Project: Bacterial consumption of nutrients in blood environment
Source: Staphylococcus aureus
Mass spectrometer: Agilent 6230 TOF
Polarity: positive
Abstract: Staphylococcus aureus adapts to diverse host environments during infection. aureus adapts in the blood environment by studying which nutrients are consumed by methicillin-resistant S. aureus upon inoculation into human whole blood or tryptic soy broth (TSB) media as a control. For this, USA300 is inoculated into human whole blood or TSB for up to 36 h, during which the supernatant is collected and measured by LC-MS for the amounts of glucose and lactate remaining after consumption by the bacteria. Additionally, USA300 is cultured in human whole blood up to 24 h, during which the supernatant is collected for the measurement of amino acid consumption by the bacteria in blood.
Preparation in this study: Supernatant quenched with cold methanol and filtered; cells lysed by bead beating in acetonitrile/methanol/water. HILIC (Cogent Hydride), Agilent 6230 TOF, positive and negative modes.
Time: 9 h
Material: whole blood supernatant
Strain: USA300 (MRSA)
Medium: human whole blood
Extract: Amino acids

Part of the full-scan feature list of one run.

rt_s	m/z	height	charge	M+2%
1123	158.009	9.3e3	-	-
1123	189.064	7.0e3	-	-
1123	329.153	6.6e3	-	-
1124	329.159	7.0e3	-	-
1125	272.100	9.5e3	-	-
1125	104.063	7.6e3	-	-
1126	241.096	3.3e4	-	-
1126	294.014	7.8e3	-	-
1126	323.169	6.7e3	-	-
1127	276.093	8.5e3	-	-
1127	327.146	8.2e3	-	-
1127	302.971	8.1e3	-	-
1128	127.031	3.6e4	-	-
1128	182.105	2.4e4	-	-
1128	249.105	2.0e4	-	-
1129	297.151	1.0e4	-	-
1129	254.115	8.9e3	-	-
1130	262.093	1.2e4	-	-
1130	313.998	1.1e4	-	-
1131	232.103	1.5e4	-	-
1132	76.034	1.6e4	-	-
1132	142.072	1.1e4	-	-
1132	236.117	9.2e3	-	-
1132	268.125	9.2e3	-	-
1132	362.982	6.8e3	-	-
1133	200.052	1.1e4	-	-
1133	281.132	1.1e4	-	-
1133	276.089	8.4e3	-	-
1133	345.015	6.7e3	-	-
1134	240.125	8.8e3	-	-
1136	178.123	9.3e3	-	-
1136	218.148	7.0e3	-	-
1137	278.206	1.8e4	-	-
1138	248.084	1.2e4	-	-
1138	315.033	8.9e3	-	-
1138	266.105	7.3e3	-	-
1138	252.992	6.7e3	-	-
1139	293.118	1.7e4	-	-
1139	322.184	1.5e4	-	-
1139	293.172	1.3e4	-	-
1139	199.086	9.3e3	-	-
1139	209.184	8.5e3	-	-
1139	254.111	7.9e3	-	-
1140	241.094	3.3e4	-	-
1140	307.124	1.2e4	-	-
1140	149.580	1.2e4	-	-
1140	279.114	1.2e4	-	-
1140	204.025	7.7e3	-	-
1140	133.557	7.2e3	-	-
1141	153.074	9.6e3	-	-
1141	297.146	9.0e3	-	-
1141	232.151	8.1e3	-	-
1141	224.102	7.8e3	-	-
1141	159.068	6.6e3	-	-
1143	235.106	1.4e4	-	-
1143	337.055	1.0e4	-	-
1143	142.069	9.9e3	-	-
1143	158.009	9.2e3	-	-
1143	381.214	7.8e3	-	-
1144	76.037	1.6e4	-	-
1144	135.014	8.7e3	-	-
1144	312.150	7.3e3	-	-
1145	127.047	3.3e4	-	-
1145	228.096	2.5e4	-	-
1145	322.189	1.8e4	-	-
1145	268.124	8.1e3	-	-
1146	115.044	3.0e4	-	-
1146	189.061	7.0e3	-	-
1146	218.145	6.6e3	-	-
1147	171.092	1.9e4	-	-
1147	74.527	1.4e4	-	-
1147	232.105	1.4e4	-	-
1148	112.552	1.3e4	-	-
1148	254.115	9.3e3	-	-
1148	236.110	8.9e3	-	-
1148	296.154	7.7e3	-	-
1148	266.111	7.7e3	-	-
1149	233.077	1.3e4	-	-
1149	277.106	1.0e4	-	-
1150	228.098	2.6e4	-	-
1150	316.977	7.5e3	-	-
1151	182.105	2.5e4	-	-
1151	281.136	1.0e4	-	-
1151	319.138	9.4e3	-	-
1151	216.086	8.1e3	-	-
1151	362.981	6.7e3	-	-
1152	115.080	1.3e4	-	-
1152	291.100	1.0e4	-	-
1152	189.064	7.0e3	-	-
1153	240.126	8.7e3	-	-
1154	280.161	9.2e3	-	-
1154	296.159	7.7e3	-	-
1156	381.211	6.9e3	-	-
1157	127.045	3.5e4	-	-
1157	297.149	9.6e3	-	-
1157	328.969	7.7e3	-	-
1159	127.068	3.0e4	-	-
1160	246.123	1.3e4	-	-
1160	224.105	8.4e3	-	-
1161	322.185	1.9e4	-	-
1161	252.988	6.5e3	-	-
1162	144.119	1.7e4	-	-
1163	171.090	1.9e4	-	-
1163	84.995	1.4e4	-	-
1163	315.029	9.5e3	-	-
1163	327.147	8.8e3	-	-
1163	108.106	8.7e3	-	-
1163	212.107	8.6e3	-	-
1164	189.060	7.7e3	-	-
1164	266.107	7.3e3	-	-
1165	104.105	1.3e4	-	-
1165	212.102	8.0e3	-	-
1165	325.157	6.7e3	-	-
1165	301.115	6.7e3	-	-
1166	305.114	1.2e4	-	-
1166	254.112	9.9e3	-	-
1166	302.966	8.7e3	-	-
1166	104.059	7.4e3	-	-
1166	175.030	7.2e3	-	-
1166	154.072	6.9e3	-	-
1167	223.100	2.0e4	-	-
1167	297.154	9.9e3	-	-
1167	199.082	9.5e3	-	-
1167	232.151	8.1e3	-	-
1167	321.028	7.4e3	-	-
1167	224.108	7.2e3	-	-
1167	147.002	6.9e3	-	-
1168	188.061	1.5e4	-	-
1168	262.093	1.3e4	-	-
1168	309.139	1.3e4	-	-
1168	200.049	1.1e4	-	-
1168	323.167	6.7e3	-	-
1171	293.130	1.8e4	-	-
1171	327.143	9.4e3	-	-
1171	240.122	8.7e3	-	-
1172	127.068	3.1e4	-	-
1172	236.118	9.2e3	-	-
1172	276.091	8.7e3	-	-
1173	134.085	2.2e4	-	-
1174	213.108	1.7e4	-	-
1174	281.133	1.0e4	-	-
1174	280.157	8.8e3	-	-
1175	127.032	3.5e4	-	-
1175	235.110	1.2e4	-	-
1176	113.048	1.0e4	-	-
1176	266.111	7.1e3	-	-
1176	290.125	6.7e3	-	-
1177	277.112	9.3e3	-	-
1177	108.106	8.2e3	-	-
1177	277.174	6.7e3	-	-
1178	295.205	2.0e4	-	-
1179	234.114	1.3e4	-	-
1179	248.087	1.3e4	-	-
1179	337.055	1.0e4	-	-
1179	302.974	8.1e3	-	-
1180	210.104	2.5e4	-	-
1180	272.102	9.8e3	-	-
1180	266.107	7.3e3	-	-
1180	218.149	6.8e3	-	-
1181	232.104	1.5e4	-	-
1181	240.125	8.9e3	-	-
1182	241.096	3.3e4	-	-
1182	233.076	1.6e4	-	-
1183	199.124	8.8e3	-	-
1183	302.970	8.4e3	-	-
1184	115.079	1.4e4	-	-
1184	279.118	1.3e4	-	-
1184	307.126	1.2e4	-	-
1184	199.127	1.0e4	-	-
1184	179.542	8.1e3	-	-
1184	328.968	7.6e3	-	-
1185	234.112	1.3e4	-	-
1185	281.135	1.3e4	-	-
1185	142.071	1.0e4	-	-
1185	232.151	8.6e3	-	-
1186	149.579	1.2e4	-	-
1186	212.102	7.7e3	-	-
1188	199.086	1.1e4	-	-
1188	297.155	1.1e4	-	-
1188	307.123	1.1e4	-	-
1188	224.105	7.4e3	-	-
1189	205.059	1.5e4	-	-
1190	167.075	2.0e4	-	-
1190	285.112	1.3e4	-	-
1190	216.086	7.6e3	-	-
1190	369.065	6.5e3	-	-
1191	248.087	1.3e4	-	-
1191	84.995	1.3e4	-	-
1192	262.092	1.2e4	-	-
1192	199.089	9.5e3	-	-
1192	266.111	8.1e3	-	-
1193	313.999	1.0e4	-	-
1193	277.175	7.2e3	-	-
1193	273.168	7.1e3	-	-
1193	204.025	6.6e3	-	-
1194	315.024	9.3e3	-	-
1195	154.072	7.4e3	-	-
1196	329.159	7.8e3	-	-
1196	212.105	7.8e3	-	-
1196	189.060	7.2e3	-	-
1197	311.032	1.3e4	-	-
1197	178.126	1.0e4	-	-
1197	399.244	8.1e3	-	-
1198	215.117	2.3e4	-	-
1198	159.006	1.4e4	-	-
1198	200.054	1.3e4	-	-
1198	192.078	1.0e4	-	-
1198	273.083	9.3e3	-	-
1198	104.061	7.9e3	-	-
1198	302.968	7.5e3	-	-
1199	322.184	1.8e4	-	-
1199	279.123	1.3e4	-	-
1199	297.153	1.1e4	-	-
1199	337.049	9.8e3	-	-
1200	250.176	6.9e3	-	-
1201	241.095	3.3e4	-	-
1201	280.157	9.0e3	-	-
1202	182.102	2.3e4	-	-
1202	254.116	9.5e3	-	-
1202	294.013	7.4e3	-	-
1203	281.136	1.1e4	-	-
1203	322.243	8.0e3	-	-
1203	520.342	6.9e3	-	-
1204	203.063	1.7e4	-	-
1204	248.089	1.3e4	-	-
1204	272.101	9.7e3	-	-
1205	213.107	1.7e4	-	-
1205	276.098	8.2e3	-	-
1205	209.184	8.0e3	-	-
1205	224.106	7.2e3	-	-
1206	127.045	3.5e4	-	-
1206	189.063	7.0e3	-	-
1206	362.975	6.5e3	-	-
1207	182.106	2.5e4	-	-
1207	278.214	1.7e4	-	-
1207	327.143	1.1e4	-	-
1207	316.976	6.8e3	-	-
1207	175.030	6.5e3	-	-
1208	233.075	1.5e4	-	-
1208	276.214	6.8e3	-	-
1209	362.981	6.7e3	-	-
1210	262.095	1.4e4	-	-
1210	325.156	8.2e3	-	-
1210	159.080	7.3e3	-	-
1211	246.124	1.3e4	-	-
1211	142.069	1.1e4	-	-
1211	277.112	9.8e3	-	-
1211	179.541	8.9e3	-	-
1211	113.047	8.8e3	-	-
1212	223.102	2.1e4	-	-
1212	219.127	8.1e3	-	-
1212	115.552	7.7e3	-	-
1213	394.993	9.4e3	-	-
1213	232.151	8.8e3	-	-
1213	302.973	8.5e3	-	-
1213	224.109	7.3e3	-	-
1214	232.103	1.4e4	-	-
1214	192.082	1.0e4	-	-
1214	236.111	9.2e3	-	-
1215	203.060	1.8e4	-	-
1215	165.010	6.6e3	-	-
1216	307.127	1.3e4	-	-
1216	276.093	9.2e3	-	-
1217	279.122	1.3e4	-	-
1217	113.048	8.8e3	-	-
1218	266.113	7.2e3	-	-
1219	127.032	3.6e4	-	-
1219	309.142	1.4e4	-	-
1219	337.052	9.6e3	-	-
1219	323.158	7.9e3	-	-
1219	381.215	6.8e3	-	-
1219	204.028	6.7e3	-	-
1220	153.074	9.3e3	-	-
1222	322.188	1.6e4	-	-
1222	328.967	7.8e3	-	-
1222	218.150	7.7e3	-	-
1223	115.045	3.2e4	-	-
1223	115.080	1.5e4	-	-
1223	234.113	1.3e4	-	-
1223	277.116	1.1e4	-	-
1223	216.087	7.4e3	-	-
1223	325.155	7.0e3	-	-
1223	316.985	7.0e3	-	-
1223	292.141	6.5e3	-	-
1224	205.059	1.5e4	-	-
1224	159.008	1.5e4	-	-
1224	84.995	1.4e4	-	-
1224	170.077	1.4e4	-	-
1224	189.064	7.3e3	-	-
1225	272.103	9.7e3	-	-
1225	240.125	9.5e3	-	-
1227	192.077	1.1e4	-	-
1227	219.138	7.3e3	-	-
1227	252.989	6.5e3	-	-
1228	236.118	1.1e4	-	-
1228	212.105	8.7e3	-	-
1229	287.092	1.5e4	-	-
1230	127.045	3.4e4	-	-
1230	108.106	9.6e3	-	-
1230	277.178	7.3e3	-	-
1231	241.095	3.3e4	-	-
1231	302.970	8.3e3	-	-
1232	223.100	1.9e4	-	-
1232	170.075	1.2e4	-	-
1232	254.116	8.9e3	-	-
1232	216.090	7.6e3	-	-
1233	144.116	1.6e4	-	-
1233	327.143	1.2e4	-	-
1233	112.551	1.1e4	-	-
1233	302.975	7.7e3	-	-
1234	276.087	8.6e3	-	-
1234	399.245	7.6e3	-	-
1235	229.116	2.1e4	-	-
1235	279.126	1.3e4	-	-
1236	189.060	7.3e3	-	-
1237	76.035	1.7e4	-	-
1237	279.118	1.4e4	-	-
1237	248.088	1.3e4	-	-
1237	219.056	9.2e3	-	-
1237	319.142	8.1e3	-	-
1237	321.027	7.2e3	-	-
1238	305.117	1.3e4	-	-
1238	224.103	7.6e3	-	-
1239	112.553	1.6e4	-	-
1239	270.112	1.3e4	-	-
1240	235.107	1.4e4	-	-
1241	159.007	1.6e4	-	-
1241	279.123	1.3e4	-	-
1241	315.030	1.0e4	-	-
1241	312.152	9.0e3	-	-
1242	241.096	3.4e4	-	-
1242	223.105	1.8e4	-	-
1242	209.183	7.7e3	-	-
1242	339.207	7.1e3	-	-
1243	127.068	3.0e4	-	-
1243	171.091	1.8e4	-	-
1243	213.110	1.6e4	-	-
1243	328.969	7.5e3	-	-
1243	145.006	6.5e3	-	-
1245	192.078	1.1e4	-	-
1246	212.107	8.0e3	-	-
1246	321.023	6.5e3	-	-
1246	115.552	6.5e3	-	-
1247	278.214	1.8e4	-	-
1247	276.092	8.4e3	-	-
1247	158.009	8.3e3	-	-
1248	182.103	2.3e4	-	-
1248	76.039	1.7e4	-	-
1248	281.136	1.2e4	-	-
1248	104.061	7.3e3	-	-
1249	84.995	1.3e4	-	-
1249	224.107	7.4e3	-	-
1250	112.555	1.3e4	-	-
1250	150.123	1.1e4	-	-
1250	280.158	9.7e3	-	-
1251	233.079	1.5e4	-	-
1251	200.030	1.4e4	-	-
1251	285.116	1.3e4	-	-
1251	279.121	1.3e4	-	-
1251	254.112	9.7e3	-	-
1251	337.052	9.5e3	-	-
1251	147.001	6.9e3	-	-
1252	266.109	8.3e3	-	-
1252	218.144	7.1e3	-	-
1254	171.088	1.7e4	-	-
1254	309.144	1.3e4	-	-
1254	240.126	9.6e3	-	-
1254	316.976	7.6e3	-	-
1255	302.970	8.2e3	-	-
1256	322.184	1.9e4	-	-
1256	219.137	7.2e3	-	-
1257	232.107	1.3e4	-	-
1257	254.117	8.5e3	-	-
1257	216.090	8.5e3	-	-
1259	279.125	1.4e4	-	-
1259	327.143	1.1e4	-	-
1260	297.154	1.1e4	-	-
1260	240.121	9.5e3	-	-
1260	68.020	7.0e3	-	-
1261	127.045	3.5e4	-	-
1261	280.160	1.1e4	-	-
1261	224.106	7.1e3	-	-
1262	56.975	1.2e4	-	-
1262	142.069	9.5e3	-	-
1262	209.184	7.7e3	-	-
1262	352.049	7.3e3	-	-
1263	232.102	1.4e4	-	-
1263	262.097	1.3e4	-	-
1263	321.028	7.0e3	-	-
1263	204.024	7.0e3	-	-
1265	104.062	7.3e3	-	-
1266	159.003	1.5e4	-	-
1266	234.112	1.2e4	-	-
1266	254.114	8.9e3	-	-
1266	142.072	8.5e3	-	-
1266	212.103	8.2e3	-	-
1267	240.126	9.8e3	-	-
1267	399.242	7.8e3	-	-
1267	328.971	7.1e3	-	-
1267	345.016	6.6e3	-	-
